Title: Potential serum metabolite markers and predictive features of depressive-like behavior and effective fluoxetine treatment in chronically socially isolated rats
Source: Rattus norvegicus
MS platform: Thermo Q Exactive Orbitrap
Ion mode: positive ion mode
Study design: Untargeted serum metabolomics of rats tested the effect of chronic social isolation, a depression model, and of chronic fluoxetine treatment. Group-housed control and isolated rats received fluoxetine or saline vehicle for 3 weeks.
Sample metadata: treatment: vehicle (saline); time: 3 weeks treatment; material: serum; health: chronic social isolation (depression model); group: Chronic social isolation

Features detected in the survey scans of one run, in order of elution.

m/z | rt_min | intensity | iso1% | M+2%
330.2269 | 7.75 | 1.4e5 | - | -
89.5065 | 7.75 | 7.9e4 | - | -
96.0442 | 7.75 | 5.5e4 | - | -
122.0598 | 7.75 | 4.9e4 | - | -
239.1484 | 7.75 | 4.7e4 | - | -
430.3757 | 7.75 | 4.2e4 | - | -
130.1225 | 7.81 | 1.5e6 | - | -
181.1082 | 7.81 | 1.0e6 | - | -
399.3574 | 7.81 | 4.9e5 | - | -
188.1278 | 7.81 | 4.2e5 | - | -
256.1174 | 7.81 | 3.8e5 | - | -
141.1020 | 7.81 | 1.9e5 | - | -
158.1173 | 7.81 | 1.9e5 | - | -
201.0868 | 7.81 | 9.9e4 | - | -
60.0558 | 7.81 | 6.4e4 | - | -
89.0708 | 7.81 | 3.1e4 | - | -
231.1699 | 7.86 | 1.4e6 | 7 | -
371.3260 | 7.86 | 7.3e5 | 26 | -
367.1490 | 7.86 | 6.6e5 | - | -
130.0861 | 7.86 | 5.5e5 | - | -
281.1853 | 7.86 | 4.0e5 | - | -
159.1238 | 7.86 | 3.4e4 | - | -
153.0405 | 7.92 | 1.2e6 | - | -
304.2111 | 7.92 | 8.1e5 | - | -
263.0954 | 7.92 | 5.5e5 | - | -
339.2883 | 7.92 | 2.9e5 | - | -
530.3234 | 7.92 | 2.7e5 | - | -
143.1177 | 7.92 | 2.2e5 | - | -
129.1384 | 7.92 | 1.8e5 | - | -
460.2799 | 7.92 | 1.6e5 | - | -
151.0387 | 7.92 | 1.1e5 | - | -
205.0169 | 7.92 | 7.3e4 | - | -
278.0936 | 7.92 | 5.7e4 | - | -
178.1223 | 7.92 | 5.6e4 | - | -
384.3461 | 7.92 | 5.3e4 | - | -
124.0869 | 7.92 | 5.3e4 | - | -
60.0806 | 7.92 | 5.0e4 | - | -
85.0282 | 7.97 | 1.2e6 | - | -
219.1361 | 7.97 | 1.1e6 | - | -
343.2947 | 7.97 | 1.1e6 | 14 | -
144.1017 | 7.97 | 1.0e6 | - | -
526.2919 | 7.97 | 7.8e5 | 36 | -
159.0650 | 7.97 | 6.5e5 | - | -
508.3392 | 7.97 | 4.2e5 | - | -
528.3077 | 7.97 | 3.5e5 | - | -
101.0708 | 7.97 | 3.3e5 | - | -
638.3287 | 7.97 | 2.9e5 | 33 | -
240.2313 | 7.97 | 2.4e5 | - | -
621.3024 | 7.97 | 2.1e5 | - | -
196.0967 | 7.97 | 2.0e5 | - | -
510.3546 | 7.97 | 1.8e5 | - | -
267.1698 | 7.97 | 1.7e5 | - | -
100.1110 | 7.97 | 1.6e5 | - | -
211.1443 | 7.97 | 1.3e5 | - | -
159.1126 | 7.97 | 1.1e5 | - | -
240.1057 | 7.97 | 4.5e4 | - | -
126.0911 | 7.97 | 3.2e4 | - | -
601.3333 | 8.03 | 1.6e6 | 36 | -
583.3230 | 8.03 | 1.4e6 | 32 | -
341.3042 | 8.03 | 1.3e6 | 26 | -
338.0862 | 8.03 | 1.3e6 | 15 | -
506.3235 | 8.03 | 4.6e5 | 29 | -
496.3383 | 8.03 | 4.3e5 | - | -
618.3599 | 8.03 | 3.8e5 | - | -
504.3066 | 8.03 | 2.6e5 | - | -
138.0547 | 8.03 | 2.0e5 | - | -
162.0547 | 8.03 | 1.3e5 | - | -
212.1489 | 8.03 | 5.8e4 | - | -
112.0178 | 8.03 | 3.8e4 | - | -
146.1173 | 8.09 | 1.2e6 | - | -
74.0964 | 8.09 | 8.5e5 | 6 | -
313.2729 | 8.09 | 8.2e5 | 19 | -
452.2761 | 8.09 | 6.0e5 | - | -
83.0685 | 8.09 | 2.3e5 | - | -
110.0599 | 8.09 | 2.2e5 | - | -
83.0514 | 8.09 | 2.1e5 | - | -
328.2111 | 8.09 | 1.7e5 | - | -
218.1024 | 8.09 | 1.3e5 | - | -
141.9832 | 8.09 | 1.1e5 | - | -
109.0222 | 8.09 | 8.7e4 | - | -
141.9581 | 8.09 | 8.3e4 | - | -
139.0864 | 8.09 | 7.9e4 | - | -
157.0057 | 8.09 | 6.5e4 | - | -
186.9807 | 8.09 | 5.7e4 | - | -
97.0759 | 8.09 | 5.5e4 | - | -
120.0805 | 8.14 | 1.2e6 | 8 | -
584.3547 | 8.14 | 3.6e5 | 19 | -
174.1257 | 8.14 | 3.1e5 | - | -
606.3687 | 8.14 | 2.6e5 | 61 | -
155.1176 | 8.14 | 2.4e5 | - | -
139.9876 | 8.14 | 2.1e5 | - | -
500.2753 | 8.14 | 1.6e5 | - | -
184.9852 | 8.14 | 1.4e5 | - | -
180.9895 | 8.14 | 8.6e4 | - | -
169.9770 | 8.14 | 5.7e4 | - | -
92.0367 | 8.14 | 3.3e4 | - | -
83.0803 | 8.19 | 1.3e5 | - | -
792.5887 | 8.26 | 8.7e5 | 52 | -
804.5522 | 8.26 | 7.1e5 | - | -
823.6387 | 8.26 | 1.9e5 | - | -
824.5770 | 8.31 | 1.5e6 | 38 | -
822.5625 | 8.31 | 1.4e6 | 52 | -
796.6185 | 8.31 | 1.1e6 | - | -
754.5377 | 8.31 | 9.1e5 | - | -
850.5924 | 8.31 | 4.4e5 | - | -
144.0799 | 8.37 | 1.0e6 | - | -
814.6277 | 8.37 | 1.0e6 | - | -
547.2847 | 8.37 | 8.0e5 | - | -
800.6143 | 8.37 | 7.7e5 | - | -
770.5654 | 8.37 | 3.2e5 | - | -
184.0648 | 8.37 | 1.7e5 | - | -
226.0115 | 8.37 | 6.9e4 | - | -
246.1229 | 8.42 | 1.5e6 | - | -
748.5818 | 8.42 | 8.9e5 | 37 | -
718.5723 | 8.42 | 7.1e5 | 32 | -
522.2811 | 8.42 | 6.1e5 | - | -
104.0999 | 8.42 | 5.2e5 | - | -
524.2976 | 8.42 | 4.4e5 | - | -
184.0727 | 8.42 | 4.2e5 | - | -
628.3812 | 8.42 | 3.4e5 | 50 | -
744.5881 | 8.48 | 1.2e6 | 59 | -
67.0416 | 8.48 | 4.0e5 | - | -
86.0610 | 8.48 | 3.8e5 | - | -
120.0554 | 8.48 | 1.7e5 | - | -
60.0445 | 8.53 | 1.4e6 | - | -
842.5875 | 8.53 | 1.1e6 | 62 | -
838.5562 | 8.53 | 9.0e5 | 47 | -
840.5713 | 8.53 | 8.1e5 | 47 | -
215.1386 | 8.53 | 5.2e5 | - | -
104.0950 | 8.53 | 4.8e5 | - | -
796.5459 | 8.53 | 4.3e5 | - | -
143.1176 | 8.53 | 4.3e5 | - | -
104.0918 | 8.53 | 3.3e5 | - | -
650.3929 | 8.53 | 2.8e5 | 78 | -
526.3123 | 8.53 | 2.6e5 | - | -
858.5820 | 8.59 | 1.5e6 | 46 | 17
204.1127 | 8.59 | 1.5e6 | - | -
856.5660 | 8.59 | 1.1e6 | 44 | -
854.5512 | 8.59 | 8.8e5 | 44 | -
85.0282 | 8.59 | 8.7e5 | - | -
790.5558 | 8.59 | 7.9e5 | - | -
828.5355 | 8.59 | 7.5e5 | - | -
812.5415 | 8.59 | 5.3e5 | - | -
205.1199 | 8.59 | 5.2e5 | - | -
82.0480 | 8.59 | 3.8e5 | - | -
882.5811 | 8.59 | 3.0e5 | - | -
870.5442 | 8.59 | 3.0e5 | 69 | -
83.0515 | 8.59 | 1.7e5 | - | -
131.5332 | 8.59 | 1.5e5 | - | -
110.5215 | 8.59 | 1.4e5 | - | -
173.1280 | 8.64 | 1.4e6 | - | -
86.0990 | 8.64 | 5.8e5 | - | -
91.9496 | 8.64 | 5.7e5 | - | -
874.5779 | 8.64 | 5.6e5 | 74 | -
148.1327 | 8.64 | 4.0e5 | - | -
70.0650 | 8.64 | 3.3e5 | - | -
204.1374 | 8.64 | 2.9e5 | - | -
75.0310 | 8.64 | 2.8e5 | - | -
69.0695 | 8.64 | 2.5e5 | - | -
141.1230 | 8.64 | 2.1e5 | - | -
873.5637 | 8.64 | 1.7e5 | - | -
846.5462 | 8.69 | 4.6e5 | 59 | -
672.9075 | 8.69 | 2.1e5 | - | -
242.0750 | 8.69 | 2.1e5 | - | -
130.1588 | 8.69 | 1.8e5 | - | -
126.0548 | 8.69 | 1.4e5 | - | -
127.0120 | 8.69 | 1.4e5 | - | -
144.1016 | 8.75 | 8.3e5 | - | -
207.0565 | 8.75 | 5.2e5 | - | -
74.0963 | 8.75 | 4.3e5 | - | -
226.0800 | 8.75 | 3.8e5 | - | -
123.0550 | 8.75 | 3.3e5 | - | -
125.0149 | 8.75 | 3.3e5 | - | -
166.0413 | 8.75 | 3.0e5 | - | -
69.0447 | 8.75 | 2.9e5 | - | -
229.1541 | 8.75 | 2.4e5 | - | -
225.0865 | 8.75 | 1.9e5 | - | -
179.0618 | 8.75 | 1.5e5 | - | -
827.6962 | 8.80 | 8.3e5 | - | -
83.0571 | 8.80 | 6.8e5 | - | -
160.1328 | 8.80 | 6.6e5 | - | -
841.7116 | 8.80 | 3.1e5 | - | -
694.4199 | 8.80 | 1.7e5 | - | -
342.3352 | 8.80 | 1.6e5 | - | -
83.0400 | 8.80 | 1.4e5 | - | -
783.6348 | 8.86 | 1.1e6 | - | -
82.0650 | 8.86 | 7.8e5 | - | -
80.0493 | 8.86 | 6.8e5 | - | -
829.7111 | 8.86 | 4.0e5 | 51 | -
150.0579 | 8.86 | 3.4e5 | - | -
829.6747 | 8.86 | 3.3e5 | - | -
115.0744 | 8.86 | 2.3e5 | - | -
91.1066 | 8.86 | 2.1e5 | - | -
209.0538 | 8.86 | 1.6e5 | - | -
83.0625 | 8.91 | 1.5e6 | - | -
110.0198 | 8.91 | 1.4e6 | - | -
759.6338 | 8.91 | 7.6e5 | 51 | -
154.9897 | 8.91 | 6.5e5 | - | -
197.0002 | 8.91 | 4.7e5 | - | -
224.0110 | 8.91 | 4.2e5 | - | -
622.4063 | 8.91 | 4.2e5 | - | -
180.0215 | 8.91 | 2.6e5 | - | -
196.0164 | 8.91 | 2.0e5 | - | -
773.6501 | 8.91 | 1.6e5 | - | -
650.4368 | 8.91 | 1.5e5 | - | -
224.0831 | 8.97 | 1.2e6 | - | -
130.0858 | 8.97 | 4.5e5 | - | -
130.5330 | 8.97 | 2.7e5 | - | -
255.1331 | 9.02 | 8.6e5 | - | -
380.2548 | 9.02 | 6.1e5 | - | -
186.1121 | 9.02 | 3.3e5 | - | -
122.0962 | 9.02 | 8.4e4 | - | -
60.4802 | 9.08 | 1.6e6 | - | -
506.3599 | 9.08 | 8.4e5 | - | -
140.0104 | 9.08 | 3.7e5 | - | -
124.9990 | 9.08 | 3.2e5 | - | -
98.9839 | 9.08 | 2.0e5 | - | -
536.3707 | 9.13 | 8.9e5 | - | -
131.0908 | 9.13 | 7.9e5 | - | -
223.1072 | 9.13 | 4.0e5 | - | -
543.3244 | 9.13 | 2.7e5 | - | -
504.3422 | 9.13 | 2.6e5 | - | -
104.1034 | 9.13 | 2.2e5 | - | -
508.3391 | 9.19 | 1.3e6 | 24 | -
478.3284 | 9.19 | 1.0e6 | - | -
130.0831 | 9.19 | 7.8e5 | 16 | -
86.0933 | 9.19 | 1.2e5 | - | -
102.0548 | 9.24 | 8.6e5 | - | -
155.0684 | 9.24 | 6.9e5 | - | -
158.0676 | 9.24 | 6.7e5 | - | -
124.3339 | 9.24 | 5.6e5 | - | -
103.0864 | 9.24 | 2.9e5 | - | -
71.0710 | 9.24 | 2.5e5 | - | -
61.0285 | 9.24 | 1.1e5 | - | -
104.1022 | 9.24 | 1.0e5 | - | -
241.0814 | 9.24 | 8.1e4 | - | -
480.3084 | 9.30 | 8.2e5 | - | -
538.4220 | 9.30 | 5.2e5 | - | -
586.3488 | 9.30 | 2.9e5 | - | -
83.0519 | 9.30 | 2.2e5 | - | -
380.2550 | 9.35 | 8.8e5 | 19 | -
90.0912 | 9.35 | 7.0e5 | - | -
542.3233 | 9.35 | 6.5e5 | - | -
127.0725 | 9.35 | 5.1e5 | - | -
584.3335 | 9.35 | 4.1e5 | - | -
540.3650 | 9.35 | 3.9e5 | - | -
787.6657 | 9.35 | 1.8e5 | - | -
91.9504 | 9.35 | 1.7e5 | - | -
141.1021 | 9.35 | 1.3e5 | - | -
342.3359 | 9.35 | 1.2e5 | - | -
802.6845 | 9.35 | 1.1e5 | - | -
131.0813 | 9.41 | 1.0e6 | - | -
157.0969 | 9.41 | 4.5e5 | - | -
189.1231 | 9.41 | 4.4e5 | - | -
516.1164 | 9.41 | 3.8e5 | - | -
382.2707 | 9.41 | 2.9e5 | - | -
264.2679 | 9.41 | 1.4e5 | - | -
76.0755 | 9.41 | 1.2e5 | - | -
197.0006 | 9.41 | 9.2e4 | - | -
459.2868 | 9.41 | 9.0e4 | - | -
60.0809 | 9.41 | 7.2e4 | - | -
155.1177 | 9.41 | 5.8e4 | - | -
512.3337 | 9.46 | 1.3e6 | 29 | -
468.3431 | 9.46 | 9.7e5 | - | -
266.0742 | 9.46 | 9.0e5 | - | -
72.0807 | 9.46 | 7.0e5 | - | -
480.3439 | 9.46 | 6.9e5 | - | -
129.1020 | 9.46 | 5.8e5 | - | -
74.0963 | 9.46 | 4.8e5 | - | -
144.0653 | 9.46 | 3.2e5 | - | -
534.3170 | 9.46 | 2.7e5 | - | -
538.3489 | 9.46 | 1.8e5 | - | -
130.0649 | 9.46 | 1.4e5 | - | -
69.0447 | 9.46 | 1.3e5 | - | -
811.6651 | 9.46 | 1.0e5 | - | -
76.0392 | 9.46 | 5.9e4 | - | -
101.0596 | 9.46 | 4.7e4 | - | -
82.0416 | 9.46 | 4.3e4 | - | -
378.1595 | 9.52 | 1.6e6 | - | -
141.0656 | 9.52 | 1.2e6 | - | -
168.0651 | 9.52 | 1.1e6 | - | -
74.0599 | 9.52 | 5.8e5 | - | -
357.1059 | 9.52 | 4.8e5 | - | -
145.0492 | 9.52 | 4.1e5 | - | -
85.0283 | 9.52 | 3.9e5 | - | -
132.0805 | 9.52 | 3.7e5 | - | -
221.0916 | 9.52 | 3.4e5 | - | -
223.1071 | 9.52 | 3.1e5 | - | -
162.1121 | 9.52 | 2.7e5 | - | -
127.0387 | 9.52 | 2.5e5 | - | -
510.3180 | 9.52 | 2.0e5 | - | -
162.0757 | 9.52 | 1.4e5 | - | -
163.0598 | 9.52 | 1.3e5 | - | -
120.0653 | 9.52 | 1.2e5 | - | -
476.2746 | 9.52 | 6.8e4 | - | -
88.0504 | 9.57 | 3.9e5 | - | -
200.1276 | 9.57 | 7.2e4 | - | -
298.1486 | 9.63 | 1.5e6 | - | -
119.0831 | 9.63 | 1.3e6 | - | -
576.3281 | 9.63 | 1.2e6 | 31 | -
64.0158 | 9.63 | 9.7e5 | - | -
277.0886 | 9.63 | 7.9e5 | 21 | -
159.1123 | 9.63 | 6.6e5 | - | -
552.3286 | 9.63 | 4.1e5 | - | -
600.3290 | 9.63 | 3.3e5 | - | -
130.0495 | 9.63 | 3.2e5 | - | -
328.1381 | 9.63 | 3.2e5 | - | -
616.3226 | 9.63 | 2.4e5 | - | -
558.3171 | 9.63 | 2.3e5 | - | -
142.0859 | 9.63 | 2.1e5 | - | -
814.6844 | 9.63 | 2.1e5 | - | -
128.0703 | 9.63 | 1.8e5 | - | -
244.1173 | 9.63 | 1.5e5 | - | -
310.1276 | 9.63 | 1.5e5 | - | -
272.0756 | 9.63 | 1.3e5 | - | -
79.0415 | 9.63 | 1.0e5 | - | -
317.1446 | 9.63 | 1.0e5 | - | -
67.0291 | 9.63 | 5.0e4 | - | -
815.6977 | 9.68 | 1.0e6 | 49 | 15
123.0963 | 9.68 | 9.7e5 | - | -
592.3228 | 9.68 | 9.1e5 | 38 | -
80.0493 | 9.68 | 7.5e5 | - | -
758.5665 | 9.68 | 7.2e5 | 42 | -
249.0081 | 9.68 | 5.5e5 | - | -
105.0428 | 9.68 | 3.6e5 | - | -
782.5666 | 9.68 | 2.7e5 | 47 | -
810.5975 | 9.68 | 2.6e5 | 46 | -
111.0552 | 9.68 | 2.3e5 | - | -
217.1541 | 9.68 | 2.0e5 | - | -
574.3142 | 9.68 | 2.0e5 | - | -
786.5980 | 9.68 | 2.0e5 | 77 | -
230.1380 | 9.68 | 2.0e5 | - | -
70.0650 | 9.68 | 1.6e5 | - | -
784.5790 | 9.68 | 1.5e5 | - | -
129.0657 | 9.68 | 1.2e5 | - | -
290.1227 | 9.68 | 1.1e5 | - | -
829.7120 | 9.68 | 1.1e5 | - | -
132.0554 | 9.68 | 1.1e5 | - | -
110.0598 | 9.68 | 6.9e4 | - | -
806.5659 | 9.68 | 6.2e4 | - | -
338.0490 | 9.73 | 9.4e5 | - | -
167.0811 | 9.73 | 9.1e5 | - | -
340.0464 | 9.73 | 6.9e5 | - | -
336.0521 | 9.73 | 4.6e5 | - | -
590.3069 | 9.73 | 2.6e5 | - | -
71.0370 | 9.73 | 1.2e5 | - | -
808.5810 | 9.73 | 1.1e5 | - | -
258.1329 | 9.73 | 9.0e4 | - | -
212.0947 | 9.73 | 6.4e4 | - | -
106.0524 | 9.73 | 5.5e4 | - | -
177.0431 | 9.79 | 6.5e5 | - | -
88.0634 | 9.79 | 1.8e5 | - | -
143.0810 | 9.79 | 1.5e5 | - | -
64.0158 | 9.84 | 9.0e5 | - | -
180.0989 | 9.84 | 7.1e5 | - | -
98.0956 | 9.84 | 6.2e5 | - | -
219.1332 | 9.84 | 3.5e5 | - | -
112.1118 | 9.84 | 2.8e5 | - | -
203.0521 | 9.84 | 2.3e5 | - | -
114.0911 | 9.84 | 1.9e5 | - | -
105.1102 | 9.84 | 1.7e5 | - | -
215.9792 | 9.84 | 1.2e5 | - | -
527.0474 | 9.84 | 1.2e5 | - | -
162.0578 | 9.84 | 7.5e4 | - | -
61.0398 | 9.90 | 1.0e6 | - | -
74.0963 | 9.90 | 7.0e5 | - | -
60.0445 | 9.90 | 6.2e5 | - | -
122.0265 | 9.90 | 5.9e5 | - | -
263.0728 | 9.90 | 4.6e5 | - | -
88.0391 | 9.90 | 3.8e5 | - | -
213.9822 | 9.90 | 3.5e5 | - | -
171.1121 | 9.90 | 3.3e5 | - | -
130.1589 | 9.90 | 3.0e5 | - | -
297.1435 | 9.90 | 2.8e5 | - | -
172.9560 | 9.90 | 2.4e5 | - | -
367.1487 | 9.90 | 2.0e5 | - | -
194.1172 | 9.90 | 1.6e5 | - | -
133.0606 | 9.90 | 1.6e5 | - | -
223.9876 | 9.90 | 1.2e5 | - | -
174.9528 | 9.90 | 1.1e5 | - | -
192.1015 | 9.90 | 1.1e5 | - | -
383.1149 | 9.90 | 1.0e5 | - | -
608.3166 | 9.90 | 8.6e4 | - | -
179.0624 | 9.90 | 7.1e4 | - | -
245.1600 | 9.95 | 1.3e6 | - | -
83.0576 | 9.95 | 6.7e5 | - | -
83.0646 | 9.95 | 1.8e5 | - | -
275.1956 | 10.00 | 1.2e6 | - | -
118.0941 | 10.00 | 1.0e6 | - | -
530.2150 | 10.00 | 5.4e5 | - | -
156.0739 | 10.06 | 1.3e6 | - | -
182.0885 | 10.06 | 9.4e5 | - | -
164.0700 | 10.06 | 7.7e5 | - | -
295.1277 | 10.06 | 6.9e5 | - | -
95.0488 | 10.06 | 6.5e5 | - | -
144.0806 | 10.06 | 5.0e5 | - | -
184.9848 | 10.06 | 1.8e5 | - | -
73.0881 | 10.06 | 1.5e5 | - | -
180.0862 | 10.11 | 7.5e5 | - | -
83.0578 | 10.11 | 5.6e5 | - | -
